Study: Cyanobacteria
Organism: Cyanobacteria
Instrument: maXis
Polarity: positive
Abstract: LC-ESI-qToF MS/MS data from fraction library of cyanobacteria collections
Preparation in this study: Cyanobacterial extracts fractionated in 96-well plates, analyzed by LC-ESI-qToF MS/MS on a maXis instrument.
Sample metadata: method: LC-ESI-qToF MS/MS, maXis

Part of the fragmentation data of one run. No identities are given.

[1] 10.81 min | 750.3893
709.3815 | 100
711.3809 | 59
710.3846 | 58
712.3846 | 37
226.9524 | 6
713.3815 | 5
653.3297 | 4
456.8282 | 3
566.8974 | 3
748.8566 | 3
158.9625 | 3
747.3410 | 3
349.1663 | 3
430.9131 | 3
747.5909 | 3
656.3162 | 2
747.8456 | 2
748.3317 | 2
695.3414 | 2
717.0607 | 2
447.9047 | 2
694.3613 | 2

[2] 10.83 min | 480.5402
243.9469 | 100
351.2640 | 76
243.2822 | 60
478.5298 | 56
477.4071 | 54
107.9637 | 52
256.3042 | 52
420.1277 | 51
329.2424 | 49
477.4419 | 48
441.3120 | 46
266.8623 | 45
409.3380 | 45
311.0042 | 43
135.9441 | 42

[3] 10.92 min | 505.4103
320.8706 | 100
184.8872 | 85
321.8706 | 52
503.4974 | 43
372.0198 | 41
371.1604 | 40
465.3115 | 40
271.9790 | 40
502.5256 | 40
372.1810 | 39
434.3889 | 39
123.1180 | 38
280.2636 | 38
256.2667 | 37
373.1531 | 37
415.3162 | 36
487.7708 | 36
503.4310 | 35
249.1479 | 34
257.3128 | 34
357.1760 | 34
252.8855 | 33

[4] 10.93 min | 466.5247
429.3750 | 100
158.9636 | 28
242.2923 | 22
464.5233 | 20
332.8245 | 16
226.9504 | 15
464.3251 | 14
332.9335 | 13
299.2369 | 12
133.1027 | 12
246.1315 | 12
206.1103 | 12
264.9340 | 12
384.0388 | 12
415.3163 | 12
463.7798 | 12
464.4457 | 12
333.9475 | 12
430.9197 | 12
262.0274 | 11
242.9227 | 11
438.9208 | 11

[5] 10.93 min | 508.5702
506.4574 | 100
256.2975 | 89
505.4221 | 89
490.5305 | 87
252.1286 | 84
504.3031 | 82
372.1570 | 79
424.7430 | 75
487.3662 | 74
84.8916 | 72
226.9547 | 72
471.7931 | 70
195.0002 | 69
289.7793 | 69
299.1577 | 69
427.0309 | 69
436.3726 | 67
506.7568 | 67
441.2967 | 64
427.3394 | 62
439.0251 | 62
469.3493 | 62

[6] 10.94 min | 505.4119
184.8934 | 100
503.3102 | 88
320.8714 | 82
388.8526 | 79
229.0732 | 62
415.3134 | 62
437.1920 | 60
439.1564 | 60
255.2353 | 56
403.9446 | 56
411.1368 | 55
185.8791 | 54
503.8127 | 51
416.2579 | 48
484.4880 | 48
367.0457 | 46
502.3308 | 46
256.2634 | 45
317.0254 | 45
443.3481 | 45
218.2510 | 44
247.1192 | 44

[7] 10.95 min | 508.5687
506.4709 | 100
467.3380 | 81
226.9498 | 65
371.1641 | 58
506.5757 | 57
497.0587 | 53
379.2104 | 50
306.8972 | 48
349.3321 | 46
158.9633 | 44
318.7899 | 44
341.2732 | 44
257.2977 | 43
308.8852 | 43
465.3051 | 43
256.3029 | 42
339.2026 | 42
371.8322 | 42
435.3093 | 42
282.2739 | 40
374.8934 | 40
294.2117 | 38

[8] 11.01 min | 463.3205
226.9514 | 100
242.2926 | 65
283.2829 | 46
65.0603 | 43
461.3781 | 43
461.2686 | 34
461.4260 | 33
215.8839 | 32
445.2091 | 32
215.1768 | 31
119.0854 | 31
393.2860 | 31
424.3446 | 31
460.7849 | 31
331.2774 | 30
352.7985 | 30
405.3447 | 30
461.3277 | 29
416.9675 | 28
419.3444 | 28
460.3492 | 28
158.9684 | 28

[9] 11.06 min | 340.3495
282.1278 | 100
284.2970 | 96
133.0079 | 93
175.0164 | 93
123.1195 | 87
112.1223 | 84
270.9707 | 82
226.9532 | 80
214.2256 | 71
230.8619 | 69
338.3448 | 55

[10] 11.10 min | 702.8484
430.9129 | 100
226.9503 | 58
362.9280 | 57
498.8969 | 31
566.8943 | 28
701.3381 | 26
158.9631 | 21
700.5262 | 13
494.5825 | 12
510.2410 | 12
308.8865 | 11
174.1247 | 11
634.8641 | 11
294.9403 | 10
700.0266 | 10
346.2040 | 9
362.3439 | 9
481.1394 | 9
682.8346 | 9
699.5453 | 9
347.9802 | 9
669.9787 | 9

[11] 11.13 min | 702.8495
226.9526 | 100
430.9184 | 71
158.9645 | 45
362.9309 | 23
566.8870 | 22
417.1972 | 15
498.8991 | 14
345.1588 | 13
494.5643 | 12
175.1256 | 11
367.2256 | 11
402.2431 | 11
665.0402 | 11
699.4865 | 11
618.6521 | 11
147.1164 | 11
551.5244 | 11
216.9244 | 10
571.4022 | 10
179.1041 | 10
247.1635 | 10
253.8068 | 10

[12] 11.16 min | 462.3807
226.9513 | 100
421.3496 | 70
460.7867 | 62
419.3215 | 50
243.9539 | 44
207.0001 | 37
215.1455 | 36
326.8748 | 31
319.1626 | 28
158.9647 | 26
144.8581 | 26
460.4791 | 25
459.4040 | 18

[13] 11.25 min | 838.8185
226.9498 | 100
566.8898 | 38
430.9138 | 36
702.8588 | 33
362.9308 | 32
158.9669 | 25
496.5815 | 18
431.9207 | 17
634.8845 | 16
498.9058 | 15
495.5679 | 14
494.5655 | 12
409.3691 | 12
766.5901 | 10
800.3262 | 10
770.8415 | 9
264.1762 | 9
499.8983 | 9
635.8867 | 9
283.2522 | 9
498.9439 | 9
288.8536 | 8

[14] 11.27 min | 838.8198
226.9496 | 100
702.8661 | 37
566.8821 | 30
158.9628 | 27
362.9239 | 19
430.9113 | 14
770.8498 | 12
634.8875 | 12
61.0245 | 12
636.9142 | 10
838.8185 | 10
294.9390 | 8
362.3383 | 8
437.1565 | 8
558.2577 | 8
797.7490 | 8
495.5671 | 8
540.8963 | 8
498.9040 | 8
567.8948 | 8
228.9545 | 8
242.9183 | 8

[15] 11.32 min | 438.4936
371.1649 | 100
242.2847 | 85
413.8762 | 83
254.2764 | 77
199.1094 | 74
340.3491 | 74
298.1833 | 69
372.9518 | 65
372.1758 | 63
395.3292 | 62
321.0736 | 60
139.1419 | 58
422.3535 | 58
169.9951 | 57
211.2417 | 57
301.1084 | 55
190.8995 | 54
246.0370 | 54
252.8868 | 54
304.9021 | 54
391.2872 | 54
399.2169 | 54

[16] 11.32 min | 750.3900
709.3787 | 100
711.3775 | 58
710.3834 | 42
712.3895 | 26
226.9514 | 11
693.3523 | 7
576.2576 | 6
362.9256 | 6
694.3645 | 6
712.5063 | 6
699.9760 | 6
512.2090 | 5
747.4830 | 5
232.0705 | 4
476.2461 | 4
111.1152 | 4
293.1593 | 4
494.4600 | 4
678.4902 | 4
633.4241 | 4
664.9238 | 4
158.9655 | 4

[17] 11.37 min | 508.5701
506.4698 | 100
434.3778 | 38
435.3855 | 21
505.4604 | 13
226.9581 | 12
436.3918 | 10
352.9925 | 7
101.1205 | 7
134.1052 | 7
501.6642 | 7
276.0962 | 6
465.1311 | 6
470.8750 | 6
326.9524 | 6
427.3787 | 6
363.1119 | 6
268.2975 | 6
293.1590 | 6
362.3083 | 6
471.8516 | 6
491.4502 | 6
414.8806 | 6

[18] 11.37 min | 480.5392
478.5350 | 100
477.8150 | 65
477.3931 | 62
256.2973 | 60
257.2765 | 59
281.1426 | 58
283.3261 | 54
478.4112 | 54
162.9487 | 53
408.3332 | 53
439.4153 | 53
226.9564 | 51
278.9111 | 51
443.3501 | 51
451.0060 | 51
308.7227 | 50
226.2463 | 49
441.3049 | 47
478.4940 | 47
245.9400 | 46
409.3400 | 36
435.3612 | 32

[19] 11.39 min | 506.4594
434.3783 | 100
435.3788 | 28
322.2534 | 16
504.5205 | 14
504.8175 | 9
504.3870 | 9
306.2191 | 9
362.2863 | 9
270.3170 | 8
406.0305 | 8
473.3539 | 7
134.1055 | 7
364.3008 | 7
503.3240 | 7
415.6886 | 7
110.0312 | 6
490.4398 | 6
141.9570 | 6
335.1226 | 6
435.3037 | 6
421.2054 | 6
467.3281 | 6

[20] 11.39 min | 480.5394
184.8923 | 100
379.9185 | 95
477.4897 | 84
256.2946 | 81
478.3164 | 81
408.3279 | 74
348.7468 | 72
477.4201 | 70
235.0090 | 68
298.9161 | 68
242.2835 | 67
433.3501 | 61
478.5360 | 51

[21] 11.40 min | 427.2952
226.9518 | 100
158.9680 | 15
213.9845 | 10
425.2924 | 9
311.2948 | 9
290.3582 | 8
226.8070 | 8
385.2598 | 8
425.1811 | 8
362.2333 | 8
388.2345 | 7
155.9773 | 7
363.9172 | 7
200.1951 | 6
424.3730 | 6
362.9420 | 6
133.0932 | 6
425.2098 | 6

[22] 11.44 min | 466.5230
242.2846 | 100
194.1252 | 43
158.9619 | 39
226.9505 | 39
216.9264 | 37
228.0466 | 37
289.2841 | 37
419.3039 | 36
348.3417 | 34
388.8661 | 34
159.9647 | 32
463.3759 | 32
464.5122 | 29

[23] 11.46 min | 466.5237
226.9533 | 100
464.5254 | 72
128.9579 | 38
437.1234 | 38
227.9599 | 38
265.9567 | 38
463.3866 | 34
464.4394 | 34
329.0212 | 32
362.9342 | 32
155.8700 | 31
160.9678 | 31
239.1491 | 31
213.1056 | 31
251.1328 | 31
139.1323 | 30
135.0079 | 29
158.9652 | 29
400.8046 | 29
430.9120 | 29
464.3113 | 28
462.7729 | 27

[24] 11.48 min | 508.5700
506.4709 | 100
505.4612 | 28
434.3784 | 15
435.3852 | 11
226.9516 | 10
323.2563 | 6
506.5655 | 6
348.2773 | 5
256.3039 | 5
331.3762 | 4
469.3275 | 4
270.3152 | 4
308.0694 | 4
410.2319 | 4
81.0857 | 4
309.2898 | 4
138.9518 | 4
254.2782 | 4
277.1871 | 4
505.3640 | 4
506.3810 | 4
188.1048 | 3

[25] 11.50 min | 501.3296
226.9518 | 100
434.3747 | 24
362.9292 | 17
227.9563 | 14
320.8612 | 12
158.9653 | 11
430.9182 | 11
498.5757 | 10
499.3465 | 9
321.8765 | 9
108.0835 | 9
294.9407 | 8
162.9996 | 7
184.8839 | 7
388.8775 | 7
432.9353 | 7
436.3919 | 7
445.2636 | 7
472.3104 | 7
75.9245 | 6
452.2584 | 6
499.1269 | 6

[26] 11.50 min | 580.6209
468.1744 | 100
466.1717 | 91
394.3472 | 83
395.3503 | 71
186.9564 | 65
322.2539 | 44
323.2553 | 37
469.1742 | 35
184.9594 | 33
396.3489 | 30
467.1802 | 28
506.2012 | 27
578.2946 | 26
393.3420 | 21
185.9653 | 18
492.5488 | 18
508.2090 | 17
256.2637 | 17
577.2899 | 16
578.6157 | 14
302.9763 | 13
227.9532 | 13

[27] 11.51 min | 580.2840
394.3471 | 100
468.1740 | 82
466.1764 | 65
578.2983 | 38
395.3526 | 34
469.1773 | 33
184.9601 | 31
467.1801 | 29
508.2098 | 20
322.2523 | 19
186.9597 | 18
226.9533 | 11
362.9255 | 11
536.5743 | 10
577.2886 | 8
507.2155 | 8
182.0965 | 8
323.2622 | 8
393.3417 | 7
282.2330 | 7
470.1754 | 6
506.2054 | 6

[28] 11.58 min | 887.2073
799.1765 | 100
226.9526 | 99
800.1843 | 66
709.1460 | 61
841.1834 | 61
801.1657 | 41
757.1784 | 38
158.9661 | 36
755.1832 | 34
756.1849 | 31
362.9269 | 30
711.1452 | 28
842.1836 | 28
629.2594 | 27
430.9121 | 27
494.5695 | 26
655.2703 | 26
628.2201 | 24
626.2239 | 21
483.2174 | 21
634.8694 | 20
885.5831 | 19

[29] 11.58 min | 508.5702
506.4734 | 100
505.4648 | 62
434.3738 | 45
435.3772 | 33
282.3058 | 27
304.7323 | 27
314.2278 | 27
465.3254 | 27
469.3372 | 27
291.1491 | 24
134.0986 | 23
254.2823 | 23
489.8136 | 23
416.1515 | 22
467.3313 | 22
226.9671 | 22
230.7719 | 22
319.0018 | 22
325.7882 | 22
492.5020 | 22
497.8833 | 22
135.1031 | 21

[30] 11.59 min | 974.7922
226.9532 | 100
362.9248 | 41
430.9176 | 31
838.8488 | 20
498.8962 | 18
227.9532 | 14
406.9095 | 13
430.9587 | 12
906.8306 | 12
770.8453 | 11
566.8941 | 11
702.8721 | 11
227.0439 | 10
228.9613 | 10
157.8097 | 10
439.5081 | 10
519.2202 | 10
278.1345 | 10
540.9120 | 10
298.9816 | 9
270.9814 | 9
353.0457 | 9

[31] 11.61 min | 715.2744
627.2392 | 100
537.2064 | 70
628.2465 | 34
629.2426 | 30
669.2527 | 30
585.2474 | 26
583.2526 | 26
538.2153 | 23
599.2366 | 22
226.9507 | 21
447.9084 | 18
158.9632 | 18
548.2747 | 18
535.1875 | 18
430.9232 | 17
670.2492 | 17
584.2497 | 16
643.2591 | 15
525.1844 | 15
501.2439 | 15
377.9477 | 14
630.2244 | 14

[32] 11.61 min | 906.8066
226.9526 | 100
430.9180 | 42
702.8658 | 31
770.8485 | 30
634.8814 | 22
227.9542 | 20
362.9315 | 20
703.8583 | 14
158.9609 | 13
294.9425 | 13
904.6467 | 11
392.8496 | 11
903.5750 | 11
566.8940 | 10
432.2749 | 10
499.4315 | 10
837.6793 | 10
558.2471 | 10
663.2803 | 10
334.1770 | 9
575.3240 | 9
132.1264 | 9

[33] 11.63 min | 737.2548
226.9515 | 100
362.9333 | 31
430.9144 | 30
735.4816 | 24
158.9661 | 18
294.9424 | 17
498.8972 | 17
566.8881 | 16
530.8444 | 13
634.8698 | 13
430.8509 | 12
454.4879 | 11
508.3517 | 11
431.9023 | 10
165.0568 | 10
352.8472 | 10
677.2211 | 10
538.6180 | 10
135.0035 | 9
484.3728 | 9
546.2554 | 9
431.3220 | 9

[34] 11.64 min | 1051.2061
619.2918 | 100
620.2958 | 53
559.2686 | 41
520.2446 | 29
226.9504 | 21
621.3016 | 16
492.2497 | 15
560.2712 | 14
519.2356 | 14
460.2295 | 13
521.2397 | 12
589.2717 | 12
461.2270 | 11
430.9151 | 11
588.2737 | 10
1051.2144 | 10
587.2548 | 9
521.2549 | 9
505.2213 | 9
158.9643 | 8
498.9094 | 8
488.2201 | 8

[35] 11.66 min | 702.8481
226.9527 | 100
430.9136 | 83
158.9632 | 44
566.8931 | 30
362.9235 | 26
498.9014 | 26
432.9258 | 14
699.4976 | 14
294.9416 | 12
363.9239 | 11
305.2528 | 9
698.9779 | 9
431.9235 | 9
262.1801 | 9
224.1227 | 8
494.5567 | 8
261.1537 | 7
318.9120 | 7
539.2130 | 7
699.6275 | 7
431.2715 | 7
447.3022 | 7

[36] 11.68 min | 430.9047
226.9526 | 100
158.9638 | 27
428.3073 | 25
429.3112 | 18
362.9393 | 8
294.9463 | 6
358.2094 | 6
158.8816 | 6
357.2231 | 6
146.1181 | 5
428.2646 | 5
363.9361 | 5
356.2090 | 5
286.1175 | 5
331.1990 | 5
227.9536 | 4
389.3923 | 4
311.2955 | 4
428.7508 | 4
135.1007 | 4
224.1918 | 4
225.2420 | 4

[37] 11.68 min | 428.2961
226.9525 | 100
356.2122 | 26
158.9664 | 12
357.2216 | 10
294.9446 | 10
227.9461 | 9
49.9695 | 7
64.8935 | 7
289.1487 | 7
145.0542 | 6
249.0592 | 6
168.0597 | 6
226.2468 | 6
391.3782 | 6
187.0719 | 6
425.2755 | 6
114.8450 | 6
271.9159 | 6
385.2396 | 6
345.1100 | 6
346.2017 | 5
216.9147 | 5

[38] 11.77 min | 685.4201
226.9533 | 100
362.9290 | 71
227.9553 | 66
683.5811 | 66
683.4379 | 65
665.4423 | 60
447.9073 | 59
569.4452 | 59
430.9253 | 56
682.5269 | 53
226.9947 | 50
409.0419 | 50
592.9341 | 46
426.9865 | 45
683.5260 | 45
242.9364 | 44
476.0835 | 44
216.9253 | 43
653.3218 | 43
352.2887 | 42
498.8909 | 42
598.4866 | 42

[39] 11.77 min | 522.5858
270.3126 | 100
520.5760 | 72
330.8448 | 57
196.1092 | 50
519.8024 | 46
286.3046 | 43
321.2863 | 43
501.3417 | 43
227.9523 | 42
218.9262 | 41
487.3757 | 40
450.9326 | 39
482.2527 | 39
489.3418 | 39
519.5627 | 39
288.9814 | 39
479.9738 | 39
316.8919 | 38
361.9701 | 38
386.9903 | 38
485.3653 | 37
251.7350 | 36

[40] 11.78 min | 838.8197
226.9506 | 100
702.8595 | 96
430.9196 | 45
566.8853 | 40
362.9264 | 31
158.9643 | 23
227.9549 | 20
770.8591 | 18
294.9364 | 16
634.8723 | 14
213.9775 | 12
438.5215 | 12
179.1184 | 11
209.1027 | 11
176.1236 | 11
192.0334 | 11
229.0835 | 11
269.0241 | 11
634.9453 | 11
427.2950 | 10
499.8944 | 10
530.8327 | 10

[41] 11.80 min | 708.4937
495.2672 | 100
663.4568 | 52
551.3281 | 45
496.2725 | 29
607.3926 | 26
439.2026 | 20
664.4577 | 16
665.4579 | 15
383.1475 | 9
705.4736 | 8
705.5172 | 8
440.2087 | 8
552.3292 | 6
497.2719 | 6
362.9247 | 6
566.9009 | 5
553.3460 | 5
495.3303 | 5
608.3862 | 5
256.0178 | 5
430.9152 | 4
480.5220 | 4

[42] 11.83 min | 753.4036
685.4353 | 100
686.4432 | 46
226.9507 | 36
709.3837 | 21
710.3893 | 20
711.3761 | 19
751.5563 | 13
498.9080 | 12
687.4457 | 9
712.3811 | 9
686.2484 | 9
158.9629 | 8
189.1000 | 8
336.2714 | 8
536.2698 | 8
465.8879 | 8
548.8425 | 7
716.9823 | 7
624.8334 | 7
341.3674 | 7
431.9426 | 7
456.0297 | 7

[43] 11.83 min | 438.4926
371.1676 | 100
373.0522 | 52
384.4087 | 51
158.9569 | 48
372.1686 | 47
371.2668 | 46
319.0089 | 44
423.3199 | 42
214.2525 | 41
241.2809 | 38
435.3828 | 37

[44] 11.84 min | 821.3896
685.4381 | 100
686.4386 | 45
157.0859 | 28
687.4533 | 14
430.9202 | 14
226.9540 | 13
609.7414 | 11
362.9269 | 10
515.8875 | 9
566.9047 | 8
726.4464 | 8
156.1364 | 8
158.9707 | 8
188.9030 | 8
162.1164 | 8
472.9298 | 7
496.3345 | 7
243.9408 | 7
685.7010 | 7
750.9780 | 7
228.9463 | 7
741.2899 | 7

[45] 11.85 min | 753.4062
685.4324 | 100
686.4349 | 48
711.3762 | 30
709.3802 | 26
687.4464 | 25
753.4073 | 17
713.3912 | 16
226.9518 | 10
710.3786 | 10
712.3732 | 9
693.3594 | 7
688.7238 | 7
305.0435 | 7
619.2903 | 7
401.2023 | 7
719.8488 | 7
751.5115 | 7
308.8793 | 7
684.9525 | 7
727.4785 | 7
750.5330 | 7
749.5133 | 6

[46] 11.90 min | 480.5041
256.2694 | 100
444.8259 | 27
285.1209 | 23
102.0894 | 22
345.2457 | 21
228.2302 | 20
402.9749 | 19
390.8849 | 17
443.3411 | 17
413.2600 | 16
477.3925 | 16
478.2534 | 16
254.2840 | 16
257.2690 | 15
279.9796 | 15
143.0852 | 15
226.9511 | 15
342.2825 | 15
340.3667 | 14
284.3015 | 13
439.3855 | 13
477.4620 | 13

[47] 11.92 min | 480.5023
256.2625 | 100
226.9498 | 26
228.2329 | 23
312.3099 | 20
412.2931 | 20
446.7879 | 20
151.0300 | 19
106.9522 | 19
463.4702 | 18
413.2561 | 17
383.3033 | 17
284.3011 | 16
318.2861 | 16
464.5120 | 16
286.2946 | 15
358.0428 | 15
226.1320 | 14
317.8033 | 14
331.6903 | 14
339.3976 | 14
257.2689 | 13
243.2824 | 13

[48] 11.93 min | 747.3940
709.3808 | 100
710.3950 | 40
226.9467 | 34
711.3666 | 31
435.2602 | 25
533.2433 | 25
452.8369 | 23
135.0030 | 23
669.3749 | 23
729.3912 | 23
745.8375 | 22
647.3431 | 22
412.0547 | 21
558.8919 | 21
253.1139 | 21
320.8561 | 21
479.4118 | 21
685.4332 | 21
446.8918 | 20
477.2310 | 20
660.3872 | 20
573.1494 | 19

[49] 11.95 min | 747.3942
709.3754 | 100
710.3752 | 83
669.3825 | 58
711.3758 | 54
685.4289 | 53
226.9527 | 44
494.5630 | 38
729.4078 | 38
540.8983 | 36
697.3758 | 34
371.1582 | 31
581.7833 | 31
326.9161 | 30
730.4202 | 30
561.1348 | 28
619.3063 | 27
439.2730 | 26
686.4349 | 26
495.3313 | 26
419.2823 | 25
239.1608 | 24
406.3170 | 24

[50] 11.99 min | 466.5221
336.9290 | 100
265.9583 | 82
463.3818 | 74
226.9467 | 68
385.2134 | 62
463.3076 | 62
200.9537 | 59
186.0907 | 58
352.3957 | 58
370.0104 | 58
158.9708 | 56
422.8947 | 56
464.6563 | 55
267.1456 | 53
282.3229 | 53
429.0606 | 53
232.1044 | 51
288.9427 | 51
422.3464 | 51
451.2020 | 50
464.3955 | 50
254.2820 | 49

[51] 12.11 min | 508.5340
506.4650 | 100
256.2643 | 95
284.2946 | 68
466.5076 | 65
505.4547 | 61
506.3488 | 56
506.5630 | 51
506.8730 | 48
467.5041 | 46
505.5206 | 44
256.2994 | 42
441.3646 | 40
492.1582 | 37
442.4053 | 35
334.7959 | 34
218.9198 | 33
254.2777 | 33
270.9760 | 32
360.1540 | 32
200.2049 | 32
488.4298 | 32
159.1189 | 31

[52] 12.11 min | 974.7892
226.9512 | 100
430.9118 | 38
362.9229 | 35
702.8547 | 24
838.8376 | 22
494.5639 | 19
770.8436 | 14
294.9370 | 11
363.9563 | 11
634.8704 | 10
441.3574 | 10
150.8951 | 10
498.9094 | 10
771.8369 | 9
432.7463 | 9
441.1503 | 9
290.9533 | 8
158.9651 | 8
243.9327 | 7
496.5800 | 7
564.3098 | 7
591.2573 | 7

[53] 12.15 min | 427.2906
226.9512 | 100
158.9659 | 18
357.1361 | 8
132.1624 | 7
382.9422 | 7
385.2397 | 7
60.9624 | 7
188.9109 | 7
385.0014 | 6
406.8646 | 6
425.2112 | 6
425.2789 | 5

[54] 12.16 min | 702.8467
430.9142 | 100
226.9504 | 78
498.9034 | 44
566.8911 | 44
362.9293 | 37
158.9655 | 32
431.9153 | 19
294.9394 | 14
221.1785 | 11
698.9894 | 11
634.8792 | 11
291.1929 | 10
663.4616 | 9
262.1729 | 9
699.5084 | 9
376.3227 | 8
227.9532 | 8
378.1938 | 7
177.0845 | 7
379.3481 | 7
433.9341 | 7
700.1920 | 7

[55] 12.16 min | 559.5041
226.9471 | 100
557.1037 | 79
557.8029 | 59
124.0912 | 58
239.1336 | 55
555.8444 | 53
487.3778 | 48
158.9693 | 45
373.1518 | 45
379.9608 | 45
493.3941 | 45
515.4151 | 45
420.9558 | 44
420.8701 | 43
489.8107 | 42
354.8951 | 41
516.4114 | 41
556.8443 | 41
557.4481 | 40
352.8937 | 39
385.8417 | 39
425.8787 | 38

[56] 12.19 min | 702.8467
430.9136 | 100
226.9514 | 81
362.9236 | 29
158.9631 | 27
566.8887 | 23
431.9154 | 18
498.8968 | 11
634.8676 | 10
432.9108 | 10
663.4462 | 10
700.5081 | 9
702.8409 | 9
136.1176 | 8
698.9943 | 8
701.3303 | 8
235.1329 | 8
424.9041 | 8
583.8629 | 8
227.9584 | 8
294.9348 | 7
363.9116 | 7
500.9161 | 7

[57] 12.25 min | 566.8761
363.1019 | 100
431.1220 | 81
227.0611 | 69
159.0410 | 33
295.0817 | 17
499.1436 | 14
364.1024 | 13
564.8846 | 11
228.0768 | 8
522.8054 | 6
511.8095 | 6
564.9284 | 5
155.9976 | 5
510.8011 | 5
160.0492 | 5
530.8031 | 4
532.9689 | 4
432.1295 | 4
563.5822 | 4
564.6658 | 4
91.0929 | 4
216.0669 | 4

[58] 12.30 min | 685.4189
226.9489 | 100
362.9252 | 49
566.8900 | 41
430.9113 | 37
178.0942 | 31
683.4201 | 24
504.8011 | 24
393.2446 | 24
462.1893 | 23
259.1208 | 22
158.9604 | 22
548.4532 | 21
162.1132 | 20
254.9821 | 20
683.1038 | 20
311.9297 | 20
655.1542 | 20
365.2642 | 19
370.2528 | 19
417.0264 | 19
446.6822 | 19
679.6022 | 19

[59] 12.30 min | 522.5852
520.5829 | 100
270.3137 | 96
184.8877 | 62
227.9672 | 58
219.1382 | 44
454.1248 | 43
321.6965 | 42
282.3108 | 41
484.3590 | 41
520.7919 | 41
519.3575 | 40
226.9478 | 38
519.2396 | 38
475.9529 | 37
519.7042 | 37
158.9660 | 35
218.9113 | 34
480.5120 | 34
243.2838 | 33
387.1585 | 33
407.2805 | 33
440.5283 | 32

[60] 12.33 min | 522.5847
520.5795 | 100
184.8842 | 94
483.3589 | 74
270.3134 | 57
484.3667 | 54
172.1475 | 44
249.9133 | 44
485.3747 | 44
229.2556 | 43
321.8685 | 42
142.1628 | 40
330.8517 | 40
218.9206 | 39
337.9326 | 39
354.8865 | 39
455.1909 | 39
485.4098 | 39
242.2805 | 38
444.9978 | 38
519.0456 | 38
272.3285 | 36
388.8433 | 36

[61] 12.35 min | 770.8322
226.9517 | 100
498.8996 | 44
430.9126 | 36
634.8737 | 30
158.9675 | 29
566.8895 | 25
362.9297 | 20
294.9427 | 11
108.0878 | 10
367.2776 | 9
249.1472 | 8
365.1104 | 8
420.8828 | 8
766.5205 | 8
209.0782 | 7
519.2744 | 7
226.0882 | 7
363.9362 | 7
707.5060 | 7
432.9607 | 7
594.8582 | 7
264.1737 | 7

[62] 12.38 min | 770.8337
226.9511 | 100
498.9005 | 59
566.8902 | 56
158.9636 | 45
362.9296 | 36
430.9152 | 27
702.8562 | 22
227.9548 | 19
145.9520 | 14
431.9246 | 14
137.0858 | 14
634.8763 | 10
569.9016 | 10
79.8840 | 10
296.9508 | 10
501.9814 | 10
328.1306 | 10
269.9532 | 9
416.3093 | 9
635.8962 | 9
766.5583 | 9
108.0774 | 8

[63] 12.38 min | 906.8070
226.9506 | 100
770.8498 | 29
362.9305 | 24
566.8824 | 21
634.8785 | 19
702.8727 | 17
294.9386 | 15
498.9056 | 15
158.9634 | 10
904.5701 | 10
771.3545 | 8
904.6994 | 8
669.2266 | 7
636.8773 | 7
564.4789 | 7
358.9637 | 7
430.9178 | 7
839.8372 | 7
751.8447 | 7
871.5060 | 7
676.8842 | 6
223.7418 | 6
